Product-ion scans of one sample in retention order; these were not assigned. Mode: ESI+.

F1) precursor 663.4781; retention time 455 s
#1 [138.0292,74]
#2 [138.0888,3]
#3 [153.0523,30]
#4 [205.1232,14]
#5 [305.2092,24]
#6 [306.2484,11]
#7 [351.4007,2]
#8 [377.2279,11]
#9 [377.2659,3]
#10 [407.7962,4]
#11 [433.2838,31]
#12 [463.3356,24]
#13 [463.3797,4]
#14 [465.8873,5]
#15 [475.3408,11]
#16 [478.3615,2]
#17 [507.3639,100]
#18 [507.4752,2]
#19 [507.7151,7]
#20 [517.3851,9]
#21 [518.3922,62]
#22 [518.7415,3]
#23 [519.3972,64]
#24 [519.5059,3]
#25 [520.1710,2]
#26 [547.3611,7]
#27 [551.2729,2]
#28 [563.3934,47]
#29 [564.3998,21]
#30 [564.4460,2]
#31 [566.8304,3]
#32 [617.4695,62]
#33 [646.3569,4]
#34 [659.1298,6]

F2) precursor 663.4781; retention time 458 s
#1 [60.0440,100]
#2 [60.0848,3]
#3 [67.0532,33]
#4 [79.0159,72]
#5 [137.1299,48]
#6 [139.0379,20]
#7 [151.1111,49]
#8 [159.1461,9]
#9 [159.1572,8]
#10 [195.0986,44]
#11 [257.2467,90]
#12 [257.3111,10]
#13 [263.1602,18]
#14 [313.2668,11]
#15 [491.2582,20]
#16 [519.3992,30]
#17 [659.3881,13]

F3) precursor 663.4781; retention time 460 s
#1 [55.0526,43]
#2 [55.0671,6]
#3 [157.8739,40]
#4 [223.1214,30]
#5 [230.1479,33]
#6 [240.0932,19]
#7 [257.2435,100]
#8 [257.2950,6]
#9 [407.2739,70]
#10 [463.3418,74]
#11 [503.3665,34]
#12 [596.0073,6]
#13 [660.3277,7]

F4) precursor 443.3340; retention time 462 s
#1 [45.4342,6]
#2 [443.3374,100]

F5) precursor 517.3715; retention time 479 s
#1 [186.2217,15]
#2 [249.1239,4]
#3 [349.1822,4]
#4 [352.2696,3]
#5 [517.3692,100]

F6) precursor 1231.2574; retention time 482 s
#1 [472.1884,11]
#2 [611.7338,1]
#3 [628.1196,1]
#4 [1179.2397,1]
#5 [1223.9902,2]
#6 [1225.5282,3]
#7 [1231.2562,100]

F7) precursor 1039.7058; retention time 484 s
#1 [218.0449,3]
#2 [318.2047,2]
#3 [375.2134,2]
#4 [423.2686,3]
#5 [541.3310,3]
#6 [550.2708,3]
#7 [605.3935,1]
#8 [623.3979,4]
#9 [693.4175,2]
#10 [707.6131,2]
#11 [719.4282,1]
#12 [720.4259,4]
#13 [722.4627,1]
#14 [729.4810,5]
#15 [745.4445,1]
#16 [747.4274,1]
#17 [760.4664,2]
#18 [761.4750,2]
#19 [783.4686,2]
#20 [789.4973,1]
#21 [829.5148,2]
#22 [843.5510,3]
#23 [871.5814,10]
#24 [872.5873,4]
#25 [889.5981,1]
#26 [897.6034,2]
#27 [901.5959,11]
#28 [912.6339,3]
#29 [929.6255,4]
#30 [947.3710,1]
#31 [949.6185,1]
#32 [953.6368,2]
#33 [1021.6915,3]
#34 [1023.6958,2]
#35 [1034.1794,1]
#36 [1039.7008,100]

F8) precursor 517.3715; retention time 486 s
#1 [130.1564,2]
#2 [186.2204,24]
#3 [349.1763,2]
#4 [450.9347,6]
#5 [515.2733,1]
#6 [515.7515,4]
#7 [517.3716,100]

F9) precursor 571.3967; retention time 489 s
#1 [43.0173,100]
#2 [161.0943,78]
#3 [404.8977,42]
#4 [571.3897,70]

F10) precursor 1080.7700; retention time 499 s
#1 [60.0439,100]
#2 [102.0907,55]
#3 [195.1998,3]
#4 [657.6624,8]
#5 [716.2305,6]
#6 [809.5728,7]
#7 [882.5660,5]
#8 [936.6340,18]
#9 [976.6328,3]
#10 [1022.6653,2]
#11 [1044.7712,2]

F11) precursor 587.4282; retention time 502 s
#1 [60.0451,100]
#2 [60.0710,8]
#3 [60.0866,7]
#4 [210.7986,6]
#5 [258.2784,18]
#6 [275.1598,67]
#7 [275.2078,6]
#8 [275.2292,3]
#9 [305.1246,13]
#10 [313.2750,100]
#11 [313.3645,4]
#12 [324.1623,9]
#13 [331.1856,18]
#14 [331.2045,5]
#15 [342.6788,4]
#16 [359.7483,25]
#17 [584.2190,7]
#18 [587.4290,90]

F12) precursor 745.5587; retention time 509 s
#1 [60.0790,2]
#2 [69.0710,7]
#3 [103.1304,11]
#4 [207.0694,2]
#5 [287.2015,4]
#6 [315.1523,4]
#7 [335.2159,4]
#8 [349.1970,10]
#9 [349.2341,2]
#10 [350.1969,1]
#11 [405.2205,13]
#12 [405.2942,2]
#13 [405.3283,1]
#14 [405.7744,1]
#15 [405.8649,1]
#16 [406.2094,5]
#17 [526.0363,1]
#18 [575.3821,8]
#19 [581.2192,1]
#20 [634.3958,5]
#21 [740.9155,1]
#22 [745.5593,100]

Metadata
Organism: Thapsia garganica
Preparation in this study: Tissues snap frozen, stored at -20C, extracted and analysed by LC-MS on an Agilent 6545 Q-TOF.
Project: Thapsia Chemical Defense
